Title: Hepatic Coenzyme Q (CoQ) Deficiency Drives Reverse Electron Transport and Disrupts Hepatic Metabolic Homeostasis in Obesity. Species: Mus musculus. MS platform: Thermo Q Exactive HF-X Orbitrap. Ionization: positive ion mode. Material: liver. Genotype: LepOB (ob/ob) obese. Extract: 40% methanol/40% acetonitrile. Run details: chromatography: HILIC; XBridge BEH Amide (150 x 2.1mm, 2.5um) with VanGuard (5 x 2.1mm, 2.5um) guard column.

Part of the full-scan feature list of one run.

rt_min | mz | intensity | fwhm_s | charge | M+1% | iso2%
1.00 | 144.982 | 5.7e6 | 10 | - | - | -
1.00 | 146.980 | 2.6e6 | 10 | - | - | -
1.00 | 74.097 | 3.4e5 | 17 | - | - | -
1.09 | 680.481 | 6.7e5 | 7 | 1 | 46 | 10
1.09 | 721.507 | 2.8e5 | 5 | 1 | 49 | -
1.12 | 884.544 | 4.0e5 | 5 | 1 | 53 | 25
1.12 | 663.454 | 3.8e5 | 5 | 1 | 47 | 12
1.12 | 838.560 | 3.6e5 | 5 | 1 | 54 | -
1.12 | 385.274 | 3.4e5 | 5 | 1 | 28 | -
1.12 | 656.525 | 3.2e5 | 7 | 1 | 46 | -
1.12 | 433.285 | 2.6e5 | 7 | 1 | 31 | -
1.12 | 632.525 | 2.6e5 | 7 | 1 | 42 | -
1.14 | 610.541 | 3.1e6 | 5 | 1 | 38 | -
1.14 | 658.541 | 1.5e6 | 7 | 1 | 44 | 4
1.14 | 636.557 | 1.4e6 | 5 | 1 | 42 | -
1.14 | 608.525 | 1.0e6 | 7 | 1 | 39 | -
1.14 | 634.541 | 6.9e5 | 7 | 1 | 43 | -
1.14 | 339.289 | 6.3e5 | 5 | 1 | 22 | -
1.14 | 362.153 | 3.8e5 | 4 | - | - | -
1.14 | 584.525 | 3.7e5 | 5 | 1 | 39 | -
1.14 | 684.557 | 3.5e5 | 7 | 1 | 49 | -
1.14 | 641.512 | 3.0e5 | 5 | 1 | 40 | -
1.14 | 663.496 | 2.7e5 | 7 | 1 | 45 | -
1.14 | 582.510 | 2.6e5 | 7 | 1 | 35 | -
1.14 | 313.274 | 2.4e5 | 5 | 1 | 22 | -
1.14 | 613.481 | 2.4e5 | 7 | 1 | 36 | -
1.14 | 660.557 | 2.1e5 | 5 | 1 | 51 | -
1.14 | 337.274 | 2.1e5 | 5 | 1 | 22 | -
1.14 | 575.503 | 2.1e5 | 5 | 1 | 45 | -
1.14 | 311.258 | 2.1e5 | 5 | - | - | -
1.16 | 393.286 | 4.2e6 | 5 | 1 | 23 | -
1.16 | 237.106 | 3.2e6 | 4 | - | - | -
1.16 | 376.259 | 1.4e6 | 5 | - | - | -
1.16 | 638.572 | 1.1e6 | 5 | 1 | 41 | -
1.16 | 612.557 | 9.6e5 | 7 | 1 | 42 | 8
1.16 | 615.496 | 7.0e5 | 9 | 1 | 42 | -
1.16 | 398.241 | 3.9e5 | 5 | - | - | -
1.16 | 617.513 | 3.8e5 | 4 | 1 | 42 | -
1.16 | 577.519 | 2.9e5 | 5 | - | - | -
1.16 | 643.528 | 2.7e5 | 4 | 1 | 42 | -
1.21 | 830.570 | 3.5e6 | 6 | 1 | 53 | -
1.21 | 828.552 | 1.3e6 | 5 | 1 | 59 | -
1.21 | 235.090 | 6.0e5 | 4 | - | - | -
1.21 | 854.569 | 5.4e5 | 5 | 1 | 60 | -
1.21 | 856.584 | 4.2e5 | 5 | 1 | 35 | -
1.21 | 613.351 | 3.7e5 | 4 | - | - | -
1.21 | 818.570 | 2.1e5 | 8 | 1 | 59 | -
1.23 | 238.099 | 2.1e8 | 13 | 1 | 14 | 34
1.23 | 806.569 | 7.3e7 | 7 | 1 | 49 | 22
1.23 | 782.570 | 3.2e7 | 8 | 1 | 49 | -
1.23 | 834.601 | 1.9e7 | 8 | 1 | 53 | 14
1.23 | 780.554 | 1.5e7 | 7 | 1 | 47 | -
1.23 | 832.585 | 1.4e7 | 5 | 1 | 51 | -
1.23 | 764.523 | 5.3e6 | 8 | 1 | 42 | -
1.23 | 804.554 | 5.1e6 | 5 | 1 | 50 | -
1.23 | 260.081 | 1.9e6 | 24 | 1 | 15 | 25
1.23 | 790.539 | 1.7e6 | 8 | 1 | 53 | -
1.23 | 220.089 | 1.6e6 | 10 | - | - | -
1.23 | 778.538 | 8.6e5 | 5 | 1 | 43 | -
1.23 | 820.585 | 6.4e5 | 7 | 1 | 50 | -
1.23 | 738.507 | 6.0e5 | 6 | 1 | 50 | -
1.23 | 754.539 | 3.5e5 | 6 | 1 | 48 | -
1.23 | 794.606 | 3.1e5 | 6 | - | - | -
1.23 | 822.564 | 2.8e5 | 5 | - | - | -
1.23 | 762.507 | 2.7e5 | 7 | - | - | -
1.23 | 802.536 | 2.6e5 | 8 | - | - | -
1.23 | 826.595 | 2.3e5 | 6 | 1 | 50 | -
1.23 | 860.617 | 2.0e5 | 8 | - | - | -
1.23 | 152.026 | 2.0e5 | 13 | - | - | -
1.25 | 758.570 | 4.9e7 | 7 | 1 | 44 | -
1.25 | 784.585 | 2.5e7 | 6 | 1 | 48 | -
1.25 | 810.601 | 1.8e7 | 7 | 1 | 52 | -
1.25 | 756.554 | 5.0e6 | 5 | 1 | 47 | -
1.25 | 766.540 | 1.6e6 | 9 | 1 | 57 | -
1.25 | 792.555 | 9.8e5 | 9 | 1 | 49 | 26
1.25 | 730.538 | 5.2e5 | 6 | - | - | -
1.25 | 796.586 | 4.1e5 | 8 | 1 | 38 | -
1.25 | 774.564 | 3.2e5 | 4 | - | - | -
1.25 | 798.601 | 2.3e5 | 6 | 1 | 39 | -
1.25 | 802.596 | 2.3e5 | 5 | - | - | -
1.27 | 224.084 | 3.1e7 | 13 | 1 | 13 | 32
1.27 | 786.601 | 2.6e7 | 7 | 1 | 52 | 11
1.27 | 760.586 | 2.1e7 | 6 | 1 | 47 | 12
1.27 | 207.057 | 8.1e6 | 13 | 1 | 11 | 30
1.27 | 125.015 | 6.7e6 | 13 | 1 | 7 | 32
1.27 | 179.062 | 3.2e6 | 14 | 1 | 11 | 31
1.27 | 732.554 | 2.6e6 | 6 | 1 | 44 | -
1.27 | 740.523 | 1.1e6 | 7 | 1 | 67 | -
1.27 | 238.165 | 5.5e5 | 9 | 1 | 15 | 35
1.27 | 238.032 | 5.2e5 | 12 | - | - | -
1.27 | 772.586 | 4.8e5 | 7 | 1 | 55 | 20
1.27 | 222.086 | 4.6e5 | 10 | - | - | -
1.27 | 742.540 | 4.4e5 | 6 | 1 | 45 | -
1.27 | 744.555 | 2.9e5 | 15 | 1 | 58 | -
1.27 | 189.047 | 2.8e5 | 15 | - | - | -
1.27 | 165.010 | 2.3e5 | 7 | - | - | -
1.27 | 746.570 | 2.2e5 | 6 | 1 | 41 | -
1.29 | 768.555 | 1.9e6 | 20 | 1 | 49 | 14
1.29 | 734.571 | 1.0e6 | 5 | 1 | 44 | 7
1.29 | 184.073 | 5.4e5 | 10 | - | - | -
1.29 | 716.523 | 3.8e5 | 6 | 1 | 36 | -
1.29 | 790.624 | 3.3e5 | 5 | - | - | -
1.29 | 252.079 | 2.1e5 | 12 | - | - | -
1.31 | 221.111 | 1.0e8 | 15 | 1 | 13 | 4
1.31 | 525.375 | 4.2e6 | 4 | - | - | -
1.31 | 703.575 | 2.0e6 | 5 | 1 | 38 | -
1.31 | 254.094 | 1.1e6 | 20 | 1 | 19 | 42
1.31 | 222.111 | 6.1e5 | 14 | - | - | -
1.31 | 400.342 | 5.6e5 | 4 | - | - | -
1.31 | 503.136 | 4.3e5 | 15 | - | - | -
1.31 | 902.576 | 2.4e5 | 4 | 1 | 60 | -
1.31 | 505.134 | 2.4e5 | 15 | - | - | -
1.33 | 97.992 | 2.5e5 | 18 | - | - | -
1.35 | 140.002 | 1.8e7 | 16 | 1 | 4 | -
1.35 | 181.029 | 7.0e6 | 16 | 1 | 6 | -
1.35 | 98.976 | 2.6e6 | 16 | 1 | 3 | -
1.35 | 158.013 | 1.5e6 | 26 | - | - | -
1.35 | 305.157 | 1.4e6 | 14 | 1 | 16 | -
1.35 | 344.228 | 9.5e5 | 16 | - | - | -
1.35 | 297.991 | 9.1e5 | 13 | - | - | -
1.35 | 256.965 | 7.9e5 | 12 | - | - | -
1.35 | 165.051 | 7.3e5 | 15 | 1 | 19 | 16
1.35 | 349.183 | 6.2e5 | 8 | 1 | 14 | -
1.35 | 124.025 | 5.5e5 | 14 | 1 | 11 | 16
1.35 | 338.968 | 5.1e5 | 13 | 1 | 13 | -
1.35 | 327.201 | 4.3e5 | 16 | 1 | 12 | -
1.35 | 222.005 | 3.7e5 | 22 | - | - | -
1.35 | 143.995 | 3.7e5 | 16 | - | - | -
1.35 | 246.066 | 3.4e5 | 24 | - | - | -
1.35 | 255.981 | 2.7e5 | 13 | - | - | -
1.35 | 158.973 | 2.3e5 | 18 | - | - | -
1.35 | 214.954 | 2.2e5 | 12 | - | - | -
1.35 | 112.979 | 2.2e5 | 14 | - | - | -
1.35 | 296.957 | 2.0e5 | 14 | - | - | -
1.38 | 261.131 | 2.3e6 | 22 | - | - | -
1.38 | 200.023 | 2.2e6 | 14 | 1 | 9 | -
1.38 | 180.979 | 2.0e6 | 12 | - | - | -
1.38 | 158.997 | 6.5e5 | 14 | - | - | -
1.38 | 388.254 | 4.1e5 | 17 | - | - | -
1.38 | 157.975 | 2.5e5 | 25 | - | - | -
1.38 | 138.968 | 2.1e5 | 26 | - | - | -
1.40 | 522.122 | 2.1e5 | 19 | 1 | 27 | 29
1.42 | 904.591 | 6.9e5 | 14 | 1 | 57 | 17
1.42 | 324.059 | 4.5e5 | 27 | 1 | 18 | -
1.42 | 506.109 | 2.6e5 | 15 | 1 | 37 | 66
1.48 | 327.032 | 8.4e5 | 22 | 1 | 15 | 70
1.48 | 218.034 | 2.4e5 | 18 | - | - | -
1.48 | 520.125 | 2.3e5 | 19 | 1 | 34 | -
1.50 | 262.982 | 8.1e5 | 26 | 1 | 7 | -
1.50 | 341.048 | 6.0e5 | 18 | - | - | -
1.50 | 533.326 | 5.8e5 | 16 | 1 | 35 | -
1.50 | 343.046 | 4.2e5 | 27 | 1 | 20 | -
1.50 | 326.057 | 2.1e5 | 25 | - | - | -
1.72 | 240.079 | 1.9e6 | 28 | 1 | 13 | 31
1.79 | 128.954 | 4.0e5 | 21 | - | - | -
1.84 | 496.340 | 1.6e7 | 4 | 1 | 25 | 4
1.84 | 524.371 | 1.4e7 | 4 | 1 | 28 | -
1.84 | 520.340 | 3.1e6 | 4 | 1 | 31 | -
1.84 | 522.356 | 2.9e6 | 4 | - | - | -
1.84 | 756.554 | 2.3e6 | 5 | 1 | 44 | -
1.84 | 412.321 | 2.1e6 | 5 | 1 | 31 | -
1.84 | 546.354 | 8.4e5 | 4 | - | - | -
1.84 | 830.570 | 8.3e5 | 5 | 1 | 56 | -
1.84 | 454.293 | 5.4e5 | 4 | - | - | -
1.84 | 778.538 | 3.0e5 | 5 | - | - | -
1.86 | 786.601 | 3.8e7 | 5 | 1 | 49 | 22
1.86 | 758.570 | 3.4e7 | 5 | 1 | 46 | -
1.86 | 760.585 | 3.0e7 | 5 | 1 | 45 | 11
1.86 | 806.569 | 2.9e7 | 5 | 1 | 51 | 30
1.86 | 810.601 | 1.8e7 | 5 | 1 | 50 | -
1.86 | 784.585 | 1.7e7 | 5 | 1 | 46 | -
1.86 | 782.570 | 1.6e7 | 5 | 1 | 50 | -
1.86 | 834.601 | 1.4e7 | 5 | 1 | 53 | 13
1.86 | 812.616 | 1.2e7 | 5 | 1 | 49 | 12
1.86 | 780.554 | 5.5e6 | 5 | 1 | 47 | -
1.86 | 832.585 | 4.6e6 | 5 | 1 | 55 | -
1.86 | 123.056 | 3.2e6 | 5 | 1 | 6 | -
1.86 | 703.575 | 3.2e6 | 5 | 1 | 43 | 7
1.86 | 768.554 | 2.9e6 | 6 | 1 | 53 | 9
1.86 | 764.523 | 2.5e6 | 5 | 1 | 57 | -
1.86 | 904.591 | 2.3e6 | 6 | 1 | 50 | 18
1.86 | 732.554 | 1.8e6 | 5 | 1 | 41 | -
1.86 | 734.570 | 1.5e6 | 5 | 1 | 47 | 13
1.86 | 766.539 | 1.4e6 | 5 | 1 | 37 | -
1.86 | 804.554 | 1.3e6 | 5 | 1 | 48 | -
1.86 | 792.554 | 1.1e6 | 6 | 1 | 46 | 15
1.86 | 740.523 | 9.1e5 | 5 | 1 | 46 | -
1.86 | 790.538 | 7.6e5 | 5 | 1 | 47 | -
1.86 | 180.978 | 7.4e5 | 8 | - | - | -
1.86 | 184.073 | 7.1e5 | 5 | - | - | -
1.86 | 518.322 | 6.3e5 | 5 | - | - | -
1.86 | 253.101 | 6.2e5 | 5 | - | - | -
1.86 | 744.554 | 5.8e5 | 8 | 1 | 46 | -
1.86 | 627.535 | 5.4e5 | 6 | 1 | 43 | -
1.86 | 731.606 | 5.3e5 | 8 | 1 | 54 | -
1.86 | 742.539 | 5.3e5 | 5 | 1 | 43 | -
1.86 | 482.324 | 4.5e5 | 7 | - | - | -
1.86 | 772.586 | 4.2e5 | 5 | 1 | 51 | -
1.86 | 716.523 | 4.1e5 | 6 | 1 | 37 | -
1.86 | 828.552 | 3.5e5 | 10 | 1 | 54 | -
1.86 | 89.060 | 3.3e5 | 5 | - | - | -
1.86 | 785.653 | 3.0e5 | 9 | - | - | -
1.86 | 796.585 | 3.0e5 | 5 | 1 | 45 | -
1.86 | 820.584 | 2.8e5 | 5 | 1 | 38 | 23
1.86 | 738.507 | 2.4e5 | 5 | 1 | 52 | -
1.86 | 774.602 | 2.4e5 | 5 | 1 | 48 | -
1.86 | 808.515 | 2.3e5 | 8 | - | - | -
1.86 | 902.575 | 2.2e5 | 5 | 1 | 60 | -
1.86 | 746.606 | 2.0e5 | 5 | 1 | 47 | -
1.86 | 888.568 | 2.0e5 | 5 | 1 | 26 | 15
1.86 | 887.565 | 2.0e5 | 9 | - | - | -
1.88 | 813.684 | 7.4e5 | 10 | 1 | 56 | 14
1.88 | 836.544 | 6.6e5 | 10 | 1 | 58 | 13
1.88 | 531.310 | 2.6e5 | 5 | - | - | -
1.94 | 516.299 | 7.4e5 | 9 | 1 | 26 | 4
1.94 | 480.278 | 3.8e5 | 9 | 1 | 24 | -
1.96 | 533.326 | 4.0e6 | 6 | 1 | 27 | 4
1.96 | 538.281 | 3.4e5 | 6 | 1 | 29 | -
1.96 | 498.289 | 3.1e5 | 6 | 1 | 25 | -
2.03 | 153.066 | 3.8e5 | 7 | - | - | -
2.05 | 175.048 | 3.8e5 | 5 | - | - | -
2.10 | 158.013 | 1.4e6 | 141 | - | - | -
2.10 | 123.965 | 2.1e5 | 20 | - | - | -
2.15 | 103.956 | 9.0e5 | 62 | - | - | -
2.17 | 144.982 | 5.5e6 | 40 | 1 | 4 | 46
2.19 | 121.966 | 4.6e5 | 32 | 1 | 3 | -
2.21 | 179.035 | 4.1e5 | 14 | 1 | 4 | -
2.26 | 154.098 | 2.4e5 | 7 | - | - | -
2.28 | 414.131 | 5.9e6 | 7 | 1 | 21 | 32
2.28 | 261.131 | 3.8e6 | 145 | 1 | 11 | 1
2.28 | 305.157 | 1.4e6 | 144 | 1 | 12 | 1
2.28 | 159.008 | 1.1e6 | 7 | 1 | 3 | -
2.28 | 436.113 | 1.0e6 | 7 | 1 | 18 | 29
2.28 | 200.034 | 6.2e5 | 7 | 1 | 6 | -
2.28 | 219.040 | 5.6e5 | 5 | - | - | -
2.28 | 349.183 | 4.1e5 | 143 | 1 | 14 | -
2.28 | 241.011 | 2.7e5 | 7 | - | - | -
2.28 | 177.018 | 2.6e5 | 7 | - | - | -
2.28 | 458.095 | 2.2e5 | 7 | 1 | 23 | 35
2.33 | 252.079 | 2.9e5 | 9 | 1 | 15 | 31
2.37 | 179.035 | 6.5e5 | 9 | 1 | 4 | 46
2.37 | 426.321 | 2.7e5 | 7 | 1 | 22 | -
2.39 | 233.915 | 5.7e5 | 29 | 1 | 16 | 87
2.39 | 186.009 | 4.0e5 | 27 | 1 | 7 | 41
2.41 | 105.954 | 4.4e5 | 40 | - | - | -
2.43 | 128.954 | 6.9e5 | 14 | - | - | -
2.46 | 220.971 | 2.0e5 | 16 | - | - | -
2.48 | 262.982 | 7.6e5 | 23 | - | - | -
2.48 | 186.996 | 3.6e5 | 48 | 1 | 7 | -
2.52 | 136.062 | 3.7e5 | 11 | 1 | 4 | -
2.55 | 173.079 | 2.6e6 | 36 | 1 | 6 | -
2.59 | 268.104 | 1.8e6 | 7 | 1 | 10 | -
2.62 | 88.076 | 3.3e5 | 65 | - | - | -
2.66 | 177.112 | 2.0e5 | 120 | - | - | -
2.68 | 114.067 | 1.3e6 | 7 | 1 | 4 | -
2.71 | 137.046 | 3.2e5 | 6 | - | - | -
2.73 | 156.984 | 5.9e5 | 10 | 1 | 4 | 30
2.73 | 115.958 | 3.3e5 | 10 | - | - | -
2.73 | 74.097 | 2.9e5 | 139 | - | - | -
2.78 | 80.949 | 2.0e5 | 20 | - | - | -
2.87 | 246.170 | 2.3e5 | 16 | 1 | 14 | -
2.91 | 400.116 | 4.1e6 | 8 | 1 | 20 | 31
2.91 | 422.098 | 5.9e5 | 8 | 1 | 19 | 30
2.93 | 203.015 | 2.7e5 | 6 | - | - | -
3.06 | 210.134 | 2.1e5 | 8 | 1 | 10 | -
3.10 | 88.076 | 2.6e5 | 7 | - | - | -
3.33 | 220.971 | 2.5e5 | 31 | - | - | -
3.35 | 180.979 | 1.3e6 | 89 | - | - | -
3.35 | 262.982 | 9.8e5 | 41 | 1 | 7 | 1
3.35 | 200.023 | 6.2e5 | 143 | - | - | -
3.35 | 222.005 | 2.8e5 | 87 | 1 | 8 | -
3.35 | 344.985 | 2.3e5 | 39 | 1 | 10 | -
3.37 | 198.989 | 2.9e5 | 138 | - | - | -
3.47 | 179.035 | 1.2e6 | 51 | 1 | 4 | 45
3.47 | 232.155 | 9.3e5 | 12 | 1 | 11 | -
3.49 | 135.003 | 8.1e5 | 10 | 1 | 3 | -
3.49 | 210.989 | 2.7e5 | 10 | 1 | 5 | -
3.54 | 162.009 | 3.3e5 | 57 | 1 | 5 | -
3.72 | 199.001 | 2.6e5 | 59 | - | - | -
3.77 | 188.071 | 3.7e5 | 8 | 1 | 12 | -
3.77 | 205.097 | 3.5e5 | 8 | 1 | 11 | -
3.77 | 220.971 | 2.3e5 | 43 | - | - | -
3.81 | 104.993 | 1.7e6 | 89 | 1 | 2 | -
3.81 | 121.966 | 7.5e5 | 88 | - | - | -
3.81 | 123.965 | 3.5e5 | 88 | - | - | -
3.84 | 186.996 | 5.3e5 | 86 | - | - | -
3.86 | 120.102 | 4.2e5 | 7 | - | - | -
3.89 | 166.086 | 1.5e6 | 9 | 1 | 10 | -
3.89 | 120.081 | 9.2e5 | 10 | 1 | 8 | -
3.93 | 131.962 | 2.2e5 | 66 | - | - | -
3.96 | 144.982 | 9.5e6 | 90 | 1 | 5 | 46
3.96 | 103.956 | 1.7e6 | 90 | - | - | -
3.96 | 105.954 | 8.3e5 | 88 | - | - | -
3.96 | 218.108 | 5.6e5 | 138 | - | - | -
3.98 | 235.913 | 9.0e5 | 89 | - | - | -
4.06 | 188.054 | 2.4e5 | 9 | - | - | -
4.08 | 132.102 | 2.7e6 | 11 | 1 | 7 | 1
4.08 | 86.097 | 1.0e6 | 11 | 1 | 6 | -
4.08 | 176.066 | 3.8e5 | 9 | 1 | 6 | -
4.16 | 413.138 | 3.3e5 | 7 | 1 | 16 | -
4.24 | 173.079 | 3.2e6 | 98 | 1 | 7 | 1
4.24 | 233.915 | 9.8e5 | 89 | - | - | -
4.26 | 218.139 | 1.9e6 | 10 | 1 | 10 | -
4.26 | 128.954 | 1.1e6 | 85 | - | - | -
4.28 | 186.009 | 9.0e5 | 54 | 1 | 6 | 44
4.31 | 175.058 | 7.8e5 | 7 | 1 | 5 | -
4.31 | 100.113 | 3.1e5 | 20 | - | - | -
4.31 | 137.107 | 3.1e5 | 18 | 1 | 8 | -
4.31 | 234.918 | 2.3e5 | 46 | - | - | -
4.31 | 254.071 | 2.2e5 | 57 | 1 | 11 | 47
4.33 | 114.092 | 2.4e6 | 191 | - | - | -
4.33 | 151.097 | 1.6e6 | 15 | 1 | 7 | 1
4.33 | 133.086 | 6.3e5 | 56 | 1 | 6 | -
4.33 | 89.060 | 6.2e5 | 23 | 1 | 4 | -
4.33 | 122.081 | 5.3e5 | 9 | 1 | 4 | -
4.33 | 88.076 | 4.8e5 | 79 | 1 | 4 | -
4.33 | 168.123 | 2.4e5 | 12 | 1 | 6 | -
4.35 | 195.123 | 6.1e6 | 146 | 1 | 9 | 1
4.35 | 239.149 | 5.2e6 | 239 | 1 | 11 | -
4.35 | 256.175 | 7.6e5 | 215 | 1 | 11 | -
4.35 | 262.091 | 3.5e5 | 7 | 1 | 10 | -
4.35 | 177.112 | 3.1e5 | 64 | 1 | 10 | 9
4.37 | 141.066 | 1.3e6 | 5 | 1 | 5 | -
4.37 | 123.056 | 4.0e5 | 7 | 1 | 6 | -
4.40 | 211.069 | 8.3e5 | 6 | 1 | 6 | -
4.42 | 128.026 | 2.1e5 | 5 | - | - | -
4.46 | 118.087 | 6.0e7 | 5 | - | - | -
4.46 | 126.022 | 4.3e7 | 7 | - | - | -
4.46 | 251.037 | 2.1e6 | 8 | 1 | 4 | 10
4.46 | 132.102 | 1.3e6 | 5 | - | - | -
4.46 | 143.049 | 3.3e5 | 12 | - | - | -
4.46 | 128.026 | 2.9e5 | 5 | - | - | -
4.46 | 523.048 | 2.8e5 | 12 | 1 | 9 | 17
4.46 | 501.066 | 2.6e5 | 8 | 1 | 12 | 15
4.48 | 144.102 | 2.5e5 | 5 | 1 | 14 | -
4.48 | 773.078 | 2.0e5 | 8 | 1 | 17 | 28
4.50 | 118.063 | 2.6e5 | 12 | 1 | 7 | -
4.52 | 235.165 | 5.7e6 | 8 | 1 | 10 | 1
4.52 | 144.102 | 3.6e5 | 8 | 1 | 9 | -
4.54 | 118.087 | 7.7e7 | 8 | 1 | 0 | 1
4.54 | 119.090 | 4.7e6 | 11 | 1 | 2 | -
4.54 | 132.102 | 2.2e6 | 10 | 1 | 6 | -
4.54 | 221.035 | 7.1e5 | 11 | 1 | 8 | 42
4.54 | 334.184 | 3.6e5 | 10 | 1 | 15 | -
4.54 | 309.967 | 2.0e5 | 11 | 1 | 12 | 99
4.56 | 140.068 | 9.9e6 | 11 | 1 | 5 | 1
4.56 | 257.147 | 6.0e6 | 9 | 1 | 10 | 1
4.56 | 86.097 | 1.0e6 | 12 | 1 | 5 | -
4.56 | 176.140 | 7.5e5 | 14 | 1 | 7 | -
4.58 | 156.042 | 2.6e5 | 12 | 1 | 7 | 7
4.66 | 122.082 | 7.1e5 | 11 | 1 | 4 | -
4.66 | 129.102 | 6.0e5 | 7 | - | - | -
4.68 | 233.915 | 5.9e5 | 13 | - | - | -
4.68 | 121.967 | 3.1e5 | 8 | - | - | -
4.73 | 173.079 | 2.0e6 | 13 | 1 | 6 | 1
4.73 | 104.993 | 1.1e6 | 36 | - | - | -
4.73 | 169.986 | 1.0e6 | 52 | - | - | -
4.78 | 100.113 | 2.4e5 | 25 | 1 | 5 | -
4.84 | 162.009 | 2.8e5 | 7 | - | - | -
4.86 | 179.035 | 1.6e6 | 5 | 1 | 4 | -
4.86 | 74.097 | 1.3e6 | 6 | 1 | 4 | -
4.86 | 297.202 | 6.2e5 | 5 | 1 | 11 | -
4.86 | 267.968 | 5.7e5 | 5 | - | - | -
4.86 | 269.966 | 5.4e5 | 5 | - | - | -
4.86 | 253.176 | 2.2e5 | 6 | 1 | 12 | -
4.86 | 341.228 | 2.2e5 | 5 | 1 | 20 | -
4.92 | 199.101 | 2.6e5 | 6 | 1 | 8 | -
4.95 | 138.055 | 1.4e6 | 10 | 1 | 6 | -
4.97 | 128.026 | 2.3e5 | 5 | - | - | -
4.99 | 180.979 | 8.9e5 | 27 | 1 | 3 | -
5.05 | 128.026 | 2.8e5 | 8 | - | - | -
5.09 | 88.076 | 3.0e5 | 5 | - | - | -
5.14 | 126.022 | 4.6e7 | 22 | 1 | 0 | 5
5.14 | 148.004 | 3.0e6 | 32 | - | - | -
5.14 | 251.037 | 1.9e6 | 17 | 1 | 4 | 9
5.14 | 108.012 | 1.3e6 | 22 | - | - | -
5.14 | 127.025 | 1.1e6 | 22 | - | - | -
5.14 | 398.033 | 4.0e5 | 24 | - | - | -
5.14 | 143.049 | 3.8e5 | 23 | - | - | -
5.14 | 127.021 | 3.7e5 | 21 | - | - | -
5.14 | 413.998 | 2.7e5 | 21 | - | - | -
5.14 | 523.048 | 2.5e5 | 19 | - | - | -
5.14 | 501.066 | 2.1e5 | 14 | - | - | -
5.14 | 376.051 | 2.0e5 | 14 | - | - | -
5.16 | 204.996 | 1.3e6 | 22 | 1 | 3 | 4
5.16 | 245.972 | 3.4e5 | 25 | - | - | -
5.16 | 288.983 | 3.4e5 | 19 | - | - | -
5.16 | 246.022 | 3.1e5 | 24 | - | - | -
5.16 | 310.965 | 2.5e5 | 31 | - | - | -
5.18 | 104.107 | 4.9e7 | 9 | 1 | 0 | -
5.18 | 105.111 | 3.1e6 | 8 | 1 | 2 | -
5.18 | 349.183 | 1.0e6 | 11 | 1 | 17 | -
5.18 | 393.209 | 3.0e5 | 10 | 1 | 19 | -
5.20 | 388.254 | 5.8e5 | 14 | 1 | 20 | -
5.20 | 327.201 | 4.9e5 | 28 | 1 | 18 | -
5.20 | 262.165 | 4.4e5 | 5 | - | - | -
5.20 | 104.127 | 2.0e5 | 4 | - | - | -
5.22 | 140.002 | 1.0e7 | 61 | 1 | 4 | 1
5.22 | 138.055 | 8.4e6 | 6 | 1 | 8 | -
5.22 | 305.157 | 3.4e6 | 15 | 1 | 12 | 1
